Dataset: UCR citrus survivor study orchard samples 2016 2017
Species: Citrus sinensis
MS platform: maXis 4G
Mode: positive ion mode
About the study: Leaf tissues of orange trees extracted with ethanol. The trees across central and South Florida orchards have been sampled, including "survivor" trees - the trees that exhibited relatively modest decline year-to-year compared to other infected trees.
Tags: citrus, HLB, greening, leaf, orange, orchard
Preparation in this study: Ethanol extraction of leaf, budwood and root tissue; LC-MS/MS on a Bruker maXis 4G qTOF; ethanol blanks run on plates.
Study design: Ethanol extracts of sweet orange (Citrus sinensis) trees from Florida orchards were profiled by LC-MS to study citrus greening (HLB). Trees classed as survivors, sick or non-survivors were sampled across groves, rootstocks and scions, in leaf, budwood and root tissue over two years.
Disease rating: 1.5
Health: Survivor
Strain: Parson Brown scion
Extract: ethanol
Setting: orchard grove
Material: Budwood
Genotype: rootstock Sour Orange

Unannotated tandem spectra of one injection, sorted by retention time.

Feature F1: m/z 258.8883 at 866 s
<mz_array>90.976 174.073 176.117 177.113 186.097 189.051 190.901 201.057 202.081 203.061 215.943 217.102 218.163 224.894 240.264 243.067 243.857 256.887 257.093 257.134 257.170 257.235</mz_array>
<intensity_array>100 8 3 4 7 6 13 4 6 6 7 9 7 7 3 13 3 4 8 4 5 4</intensity_array>

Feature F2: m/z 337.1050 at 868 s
<mz_array>82.945 83.086 84.090 90.974 158.963 225.120 226.954 268.937 275.028 316.978 335.146 337.105</mz_array>
<intensity_array>8 7 7 10 10 6 16 4 10 7 6 100</intensity_array>

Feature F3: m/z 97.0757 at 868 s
<mz_array>97.051 97.075</mz_array>
<intensity_array>11 100</intensity_array>

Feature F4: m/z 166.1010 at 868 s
<mz_array>83.047 84.044 84.058 123.073 124.086 125.084 147.088 148.064 148.089 166.104</mz_array>
<intensity_array>12 9 13 11 23 49 11 10 15 100</intensity_array>

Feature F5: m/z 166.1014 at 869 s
<mz_array>80.949 83.062 107.061 122.094 123.092 124.088 125.082 126.071 148.073 149.092 166.099</mz_array>
<intensity_array>4 5 3 3 4 25 15 6 4 5 100</intensity_array>

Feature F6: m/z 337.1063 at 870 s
<mz_array>90.980 97.075 132.986 163.085 176.027 200.971 210.185 216.983 224.755 250.975 290.879 294.306 297.344 307.877 315.231 335.141 337.107</mz_array>
<intensity_array>7 6 9 6 7 8 7 7 11 5 7 7 6 5 8 4 100</intensity_array>

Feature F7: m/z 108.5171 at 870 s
<mz_array>81.332 99.511</mz_array>
<intensity_array>100 97</intensity_array>

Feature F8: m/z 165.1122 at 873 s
<mz_array>80.947 83.060 84.077 91.051 110.087 118.963 119.949 119.976 124.085 125.075 125.105 147.070 147.090 148.087 150.053 151.045 165.111</mz_array>
<intensity_array>6 7 4 5 5 5 3 6 21 7 4 7 12 7 4 8 100</intensity_array>

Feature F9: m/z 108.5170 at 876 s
<mz_array>93.046 97.011 98.949</mz_array>
<intensity_array>76 100 65</intensity_array>

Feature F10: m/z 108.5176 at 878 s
<mz_array>81.073 97.006 98.012 100.056 101.933 105.134 106.013</mz_array>
<intensity_array>30 100 83 31 24 13 36</intensity_array>

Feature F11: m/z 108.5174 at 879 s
<mz_array>81.092 86.005 87.003 88.001 95.012 96.013 97.009 97.853 98.013 99.015 100.013 100.993 105.018 106.014 107.017</mz_array>
<intensity_array>7 6 22 7 8 12 15 3 100 4 9 5 6 26 9</intensity_array>

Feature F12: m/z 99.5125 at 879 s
<mz_array>88.006 89.002 96.010 96.983 97.009 98.007</mz_array>
<intensity_array>29 3 3 3 100 12</intensity_array>

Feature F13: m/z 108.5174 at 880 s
<mz_array>86.012 87.003 88.003 95.030 96.010 97.010 98.013 99.014 99.949 100.010 105.014 106.014</mz_array>
<intensity_array>5 45 10 4 72 14 100 4 7 7 8 17</intensity_array>

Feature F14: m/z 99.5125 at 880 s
<mz_array>87.002 88.004 88.023 88.049 96.011 96.983 97.010 98.007</mz_array>
<intensity_array>5 24 4 2 5 2 100 12</intensity_array>

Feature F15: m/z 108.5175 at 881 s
<mz_array>77.999 81.867 86.006 87.005 87.998 88.057 90.947 94.995 95.029 96.009 97.009 98.013 98.888 98.951 99.949 100.023 101.009 101.082 104.035 105.015 106.012 107.017</mz_array>
<intensity_array>6 4 21 100 10 4 3 6 8 78 4 37 3 4 4 3 5 3 9 22 13 9</intensity_array>

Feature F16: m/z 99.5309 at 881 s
<mz_array>74.937 79.000 82.016 87.003 88.005 88.020 90.928 93.956 96.009 97.010 98.013</mz_array>
<intensity_array>4 3 4 13 50 7 4 2 25 100 4</intensity_array>

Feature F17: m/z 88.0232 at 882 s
<mz_array>74.937 85.845</mz_array>
<intensity_array>62 100</intensity_array>

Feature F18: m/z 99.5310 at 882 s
<mz_array>83.995 87.004 88.003 88.023 89.003 90.949 93.007 95.894 96.009 96.059 96.981 97.010 97.027 98.008</mz_array>
<intensity_array>7 55 30 26 7 13 5 7 70 5 5 100 26 23</intensity_array>

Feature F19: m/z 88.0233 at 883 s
<mz_array>82.992 85.006 86.006</mz_array>
<intensity_array>88 100 73</intensity_array>

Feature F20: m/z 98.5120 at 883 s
<mz_array>78.004 82.998 86.008 87.003 87.122 88.005 88.024 89.003 90.948 95.011 95.032 96.009 96.929 97.010</mz_array>
<intensity_array>3 3 3 70 3 3 3 3 4 5 3 100 4 18</intensity_array>

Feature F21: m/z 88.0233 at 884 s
<mz_array>77.002 78.001 86.007</mz_array>
<intensity_array>28 72 100</intensity_array>

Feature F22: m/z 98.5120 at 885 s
<mz_array>77.999 83.986 86.002 87.004 87.052 87.086 88.006 88.957 90.947 93.911 95.011 95.975 96.010 96.030 97.008</mz_array>
<intensity_array>14 2 4 71 3 2 4 3 8 2 8 3 100 2 8</intensity_array>

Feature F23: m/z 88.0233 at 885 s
<mz_array>77.991 86.008</mz_array>
<intensity_array>24 100</intensity_array>

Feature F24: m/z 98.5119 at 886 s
<mz_array>77.999 86.006 87.004 90.950 95.012 96.009 97.010</mz_array>
<intensity_array>8 5 100 7 7 81 4</intensity_array>

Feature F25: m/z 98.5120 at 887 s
<mz_array>78.000 86.006 87.004 90.948 95.013 96.009 97.007</mz_array>
<intensity_array>4 5 100 6 7 90 3</intensity_array>

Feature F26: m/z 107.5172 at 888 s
<mz_array>77.998 86.006 87.005 93.017 95.012 96.008 98.002 98.017 99.908 104.018</mz_array>
<intensity_array>11 100 9 9 78 16 11 21 16 24</intensity_array>

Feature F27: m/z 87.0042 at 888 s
<mz_array>86.007 86.111 86.957 87.008</mz_array>
<intensity_array>100 13 11 50</intensity_array>

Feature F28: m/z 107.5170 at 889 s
<mz_array>78.999 85.945 86.007 86.991 87.004 88.954 95.012 96.008 97.011 97.994 98.933 104.017</mz_array>
<intensity_array>10 5 69 9 14 12 100 17 15 17 5 5</intensity_array>

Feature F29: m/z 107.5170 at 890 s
<mz_array>77.005 85.930 85.942 86.008 86.865 87.004 87.069 89.941 95.012 95.032 96.009 97.992 98.014 98.980 99.012 104.018</mz_array>
<intensity_array>23 10 18 100 10 27 4 9 60 10 11 9 21 10 15 27</intensity_array>

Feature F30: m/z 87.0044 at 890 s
<mz_array>77.003 87.004</mz_array>
<intensity_array>28 100</intensity_array>

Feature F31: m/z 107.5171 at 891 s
<mz_array>77.997 86.007 87.004 88.950 89.905 89.940 95.012 96.010 98.016 98.953 104.015 105.011</mz_array>
<intensity_array>7 100 31 11 4 5 33 7 6 8 21 10</intensity_array>

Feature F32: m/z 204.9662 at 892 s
<mz_array>105.030 113.947 114.971 117.966 126.958 128.951 131.975 142.966 143.993 146.961 151.017 152.953 159.999 160.017 162.970 163.937 165.069 167.972 168.860 169.023 172.023 176.017 176.154 176.973 181.919 181.950 184.054 185.061 188.044 192.034 193.042 194.981 198.966 198.981 200.985 204.967</mz_array>
<intensity_array>21 31 35 17 17 67 19 19 24 17 40 25 31 44 23 36 17 18 25 29 60 19 19 24 22 17 24 22 19 94 21 18 29 25 33 100</intensity_array>

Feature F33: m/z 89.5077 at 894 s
<mz_array>77.999 87.004</mz_array>
<intensity_array>4 100</intensity_array>

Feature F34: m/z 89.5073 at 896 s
<mz_array>77.999 86.006 87.004 88.002</mz_array>
<intensity_array>5 3 100 2</intensity_array>

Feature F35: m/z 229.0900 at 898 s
<mz_array>91.053 103.057 114.972 128.946 131.048 135.945 142.965 145.929 146.933 146.963 155.059 157.065 158.072 159.044 163.940 171.044 175.038 176.041 176.976 181.951 182.951 183.081 183.162 185.060 186.065 186.955 186.983 187.039 187.959 201.056 204.966 205.968 208.953 213.055 218.059 224.953</mz_array>
<intensity_array>18 7 36 6 18 10 7 25 5 7 9 10 7 20 63 11 48 5 5 100 7 7 5 7 6 47 7 29 5 6 40 9 5 16 5 6</intensity_array>

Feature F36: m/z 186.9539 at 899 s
<mz_array>74.955 84.964 90.946 91.956 97.939 97.970 100.945 105.933 114.957 114.972 116.973 117.933 117.981 118.942 119.948 119.978 123.945 126.951 128.950 134.955 135.944 136.950 142.961 143.964 145.932 146.961 159.973 161.944 161.972 163.941 163.966 166.927 179.952 181.012 181.952 182.947</mz_array>
<intensity_array>11 8 13 10 6 9 8 41 8 40 19 8 9 50 14 12 16 6 29 13 32 20 8 8 21 19 7 8 11 68 8 6 19 6 100 8</intensity_array>

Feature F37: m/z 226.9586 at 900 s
<mz_array>88.916 103.052 108.957 114.972 116.969 117.946 124.962 128.950 130.909 131.048 136.957 145.930 152.059 157.065 160.975 161.934 163.939 164.952 171.040 174.992 175.153 179.932 181.949 184.965 186.936 186.958 187.036 187.075 187.961 202.967 203.934 204.967 205.970 207.979 215.932 224.958</mz_array>
<intensity_array>11 11 9 20 11 11 10 10 8 14 10 34 8 15 9 13 49 12 22 11 12 8 100 20 24 54 16 12 17 11 8 89 14 10 10 10</intensity_array>

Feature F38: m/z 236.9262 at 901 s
<mz_array>102.969 132.908 147.891 150.915 151.911 154.981 160.910 164.892 165.922 167.921 168.898 168.924 169.896 169.935 178.920 179.925 183.909 185.930 186.900 186.936 193.911 195.913 200.103 201.923 203.939 204.945 209.885 212.961 213.920 214.922 217.949 226.952 231.932 233.044 234.949</mz_array>
<intensity_array>7 8 8 6 6 6 12 7 5 16 10 16 6 29 11 8 9 11 6 46 6 17 7 9 20 39 5 13 100 5 9 5 51 8 6</intensity_array>
